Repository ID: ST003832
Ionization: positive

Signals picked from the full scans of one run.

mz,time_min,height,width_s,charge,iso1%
176.081,8.79,9.8e4,12,-,-
185.092,8.79,8.2e4,19,-,-
460.110,8.79,7.8e4,25,-,-
421.335,8.79,7.7e4,10,-,-
181.008,8.79,6.5e4,15,-,-
331.002,8.79,6.4e4,10,-,-
257.670,8.79,6.2e4,7,-,-
537.166,8.79,5.7e4,9,-,-
147.055,8.79,4.9e4,16,-,-
100.039,8.79,4.7e4,10,-,-
294.108,8.82,2.4e5,13,1,33
284.106,8.82,1.1e5,16,-,-
463.144,8.82,8.5e4,12,-,-
208.154,8.82,7.0e4,7,-,-
93.059,8.82,5.4e4,12,-,-
112.087,8.82,5.3e4,15,-,-
314.108,8.82,5.3e4,9,-,-
440.918,8.82,5.0e4,10,-,-
163.133,8.82,4.9e4,16,-,-
139.123,8.82,4.9e4,13,-,-
110.289,8.82,4.1e4,13,-,-
216.087,8.82,3.9e4,15,-,-
405.209,8.84,2.0e5,15,1,24
119.045,8.84,2.0e5,13,-,-
312.120,8.84,6.8e4,13,-,-
361.087,8.84,5.6e4,15,-,-
140.034,8.84,5.1e4,10,-,-
261.060,8.84,4.9e4,15,-,-
271.151,8.84,4.7e4,12,-,-
227.102,8.84,4.2e4,10,-,-
441.403,8.84,4.1e4,10,-,-
285.104,8.87,1.2e5,12,-,-
411.104,8.87,7.4e4,9,-,-
213.160,8.87,7.3e4,19,-,-
328.104,8.87,4.1e4,9,-,-
296.097,8.89,1.5e5,10,-,-
319.063,8.89,1.0e5,15,-,-
190.097,8.89,7.0e4,13,-,-
217.082,8.89,5.6e4,7,-,-
177.160,8.89,4.9e4,9,-,-
276.071,8.89,4.7e4,7,-,-
230.006,8.89,4.5e4,13,-,-
309.129,8.89,4.0e4,9,-,-
232.043,8.92,4.9e5,9,-,-
147.076,8.92,2.4e5,7,-,-
177.051,8.92,1.6e5,12,-,-
688.113,8.92,1.5e5,12,-,-
223.092,8.92,1.2e5,12,-,-
402.094,8.92,8.8e4,12,-,-
159.077,8.92,4.9e4,15,-,-
174.998,8.92,4.6e4,15,-,-
175.043,8.92,4.1e4,10,-,-
132.050,8.94,2.8e5,4,-,-
189.985,8.94,5.1e4,10,-,-
236.998,8.94,4.8e4,13,-,-
255.008,8.97,8.8e4,19,-,-
178.159,8.97,6.9e4,12,-,-
220.075,8.99,1.1e5,9,-,-
309.227,8.99,5.1e4,21,-,-
452.321,8.99,4.2e4,12,-,-
154.100,9.02,1.4e5,10,-,-
129.139,9.02,7.7e4,31,-,-
279.093,9.02,4.0e4,6,-,-
136.112,9.04,1.2e5,97,-,-
345.076,9.04,1.1e5,10,-,-
226.051,9.04,9.5e4,7,-,-
339.103,9.04,9.5e4,6,-,-
206.126,9.06,4.7e5,12,-,-
192.037,9.06,4.0e5,9,-,-
146.165,9.06,3.5e5,24,-,-
359.161,9.06,2.7e5,10,-,-
317.109,9.06,2.1e5,9,-,-
278.100,9.06,8.9e4,7,-,-
152.045,9.09,4.3e5,12,-,-
323.094,9.09,4.2e5,23,-,-
350.064,9.09,3.6e5,20,-,-
132.121,9.09,3.0e5,18,-,-
85.052,9.09,2.0e5,7,-,-
313.143,9.09,1.5e5,12,-,-
75.031,9.09,8.7e4,10,-,-
169.058,9.09,7.8e4,6,-,-
186.029,9.11,1.9e5,12,-,-
686.096,9.14,3.1e5,13,-,-
148.053,9.14,2.8e5,19,-,-
148.085,9.14,2.7e5,9,-,-
130.033,9.14,2.3e5,16,-,-
235.634,9.14,1.8e5,7,-,-
420.318,9.14,1.6e5,9,-,-
103.052,9.14,1.0e5,23,-,-
99.055,9.14,9.2e4,21,-,-
83.060,9.16,4.4e5,30,-,-
136.062,9.16,3.6e5,22,-,-
479.157,9.16,2.8e5,9,-,-
85.052,9.19,3.7e5,13,-,-
126.022,9.19,2.4e5,15,-,-
85.041,9.19,2.4e5,15,-,-
73.790,9.21,3.6e5,13,-,-
101.071,9.21,1.8e5,22,-,-
73.789,9.21,1.8e5,16,-,-
507.127,9.21,1.5e5,10,-,-
123.055,9.24,4.8e5,13,-,-
170.058,9.24,4.1e5,15,-,-
249.108,9.24,2.8e5,43,-,-
85.028,9.26,2.5e5,26,-,-
131.087,9.26,1.7e5,20,-,-
155.043,9.28,2.1e5,12,-,-
492.114,9.31,3.3e5,13,-,-
243.097,9.31,2.2e5,13,-,-
268.102,9.31,2.2e5,20,-,-
199.181,9.31,1.6e5,12,-,-
88.052,9.31,1.0e5,13,-,-
172.153,9.31,1.0e5,16,-,-
90.055,9.33,4.7e5,15,-,-
157.061,9.33,3.9e5,13,-,-
361.183,9.33,3.8e5,13,-,-
215.066,9.33,3.4e5,16,-,-
380.088,9.33,1.6e5,13,-,-
209.077,9.33,1.5e5,15,-,-
74.060,9.33,1.3e5,10,-,-
93.021,9.33,1.1e5,19,-,-
73.028,9.33,1.0e5,25,-,-
395.027,9.36,2.1e5,20,-,-
588.086,9.36,1.7e5,16,-,-
399.033,9.36,1.5e5,16,-,-
70.029,9.36,1.3e5,13,-,-
377.028,9.36,1.3e5,17,-,-
248.076,9.36,1.3e5,15,-,-
98.024,9.36,1.1e5,7,-,-
90.091,9.36,9.6e4,15,-,-
112.039,9.36,7.1e4,12,-,-
278.087,9.38,2.9e5,22,-,-
101.060,9.38,2.2e5,15,-,-
570.075,9.38,1.9e5,12,-,-
393.082,9.38,1.9e5,17,-,-
111.008,9.38,1.4e5,12,-,-
386.092,9.38,1.4e5,15,-,-
351.055,9.38,1.3e5,12,-,-
313.011,9.38,1.2e5,19,-,-
164.085,9.38,1.1e5,18,-,-
213.160,9.38,1.1e5,13,-,-
100.076,9.38,1.1e5,17,-,-
433.330,9.38,9.7e4,17,-,-
284.294,9.38,8.1e4,10,-,-
430.064,9.41,4.9e5,19,-,-
125.076,9.41,3.9e5,16,-,-
86.060,9.41,3.8e5,16,-,-
185.056,9.41,3.5e5,16,-,-
159.029,9.41,3.4e5,15,-,-
272.043,9.41,2.7e5,16,-,-
217.082,9.41,2.5e5,15,-,-
231.097,9.41,2.3e5,20,-,-
228.090,9.41,2.2e5,32,-,-
413.037,9.41,2.2e5,20,-,-
364.055,9.41,2.2e5,16,-,-
156.029,9.41,2.1e5,15,-,-
190.035,9.41,2.0e5,13,-,-
230.027,9.41,2.0e5,17,-,-
247.092,9.41,1.9e5,6,-,-
208.045,9.41,1.8e5,17,-,-
176.055,9.41,1.7e5,16,-,-
225.072,9.41,1.7e5,16,-,-
419.110,9.41,1.6e5,15,-,-
259.092,9.41,1.6e5,12,-,-
391.048,9.41,1.5e5,15,-,-
245.065,9.41,1.5e5,16,-,-
323.145,9.41,1.4e5,17,-,-
185.092,9.41,1.4e5,12,-,-
554.116,9.41,1.4e5,20,-,-
97.028,9.41,1.3e5,13,-,-
232.081,9.41,1.3e5,13,-,-
306.081,9.41,1.2e5,15,-,-
157.080,9.41,1.2e5,10,-,-
171.040,9.41,1.2e5,12,-,-
412.088,9.41,1.1e5,12,-,-
445.075,9.41,1.0e5,12,-,-
442.099,9.41,9.6e4,10,-,-
322.076,9.41,8.8e4,12,-,-
409.110,9.41,8.0e4,10,-,-
456.061,9.41,7.8e4,13,-,-
417.009,9.41,7.7e4,10,-,-
263.087,9.43,4.5e5,12,-,-
372.044,9.43,4.1e5,12,-,-
218.066,9.43,2.8e5,13,-,-
113.023,9.43,2.8e5,13,-,-
375.053,9.43,2.7e5,17,-,-
321.092,9.43,2.2e5,12,-,-
276.071,9.43,1.9e5,9,-,-
173.056,9.43,1.8e5,17,-,-
240.047,9.43,1.8e5,16,-,-
366.083,9.43,1.6e5,10,-,-
312.092,9.43,1.6e5,16,-,-
146.045,9.43,1.0e5,13,-,-
296.097,9.43,1.0e5,12,-,-
316.063,9.43,8.5e4,10,-,-
154.050,9.43,8.2e4,9,-,-
128.034,9.43,8.2e4,10,-,-
220.081,9.43,5.6e4,9,-,-
284.028,9.45,4.2e5,22,-,-
416.067,9.45,4.2e5,18,-,-
213.048,9.45,2.7e5,13,-,-
